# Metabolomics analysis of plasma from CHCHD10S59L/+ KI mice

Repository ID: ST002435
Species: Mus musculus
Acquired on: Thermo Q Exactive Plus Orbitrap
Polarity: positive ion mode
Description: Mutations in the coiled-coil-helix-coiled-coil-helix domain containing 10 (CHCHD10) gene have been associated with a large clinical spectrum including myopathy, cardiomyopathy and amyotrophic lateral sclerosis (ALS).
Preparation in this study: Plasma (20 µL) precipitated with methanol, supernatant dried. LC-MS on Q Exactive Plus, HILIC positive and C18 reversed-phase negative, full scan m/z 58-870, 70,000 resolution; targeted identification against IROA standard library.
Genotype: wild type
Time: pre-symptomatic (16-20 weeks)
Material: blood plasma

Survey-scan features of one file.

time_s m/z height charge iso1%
411 190.912 3.6e5 - -
411 122.939 3.5e5 - -
411 610.721 3.2e5 - -
411 358.836 2.7e5 - -
411 526.759 5.4e5 1 11
411 112.076 4.2e5 - -
411 282.817 3.3e5 - -
412 83.061 7.5e5 1 7
412 74.097 4.2e5 - -
413 112.896 1.5e6 - -
413 274.874 1.1e6 1 5
413 442.797 4.6e5 - -
413 280.819 4.6e5 - -
413 114.893 3.9e5 - -
413 363.205 3.0e5 - -
413 832.589 9.8e5 1 59
413 114.032 6.0e5 - -
413 820.624 4.7e5 - -
413 804.533 4.6e5 1 59
413 482.326 2.9e5 1 25
414 88.076 8.8e5 - -
414 766.578 5.7e5 1 42
414 824.619 2.8e5 1 38
414 821.628 2.6e5 - -
414 74.097 5.5e5 1 7
414 61.041 4.3e5 - -
415 114.032 8.7e5 - -
415 480.310 3.2e5 - -
415 376.201 6.2e5 1 24
415 409.284 5.7e5 1 25
415 499.306 2.9e5 - -
415 461.350 2.8e5 1 34
415 830.574 3.4e5 1 48
416 88.076 1.0e6 - -
416 338.245 7.9e5 1 24
416 114.032 1.0e6 - -
416 83.061 9.3e5 - -
416 61.041 4.8e5 - -
416 820.587 4.7e5 1 47
417 313.853 4.4e5 - -
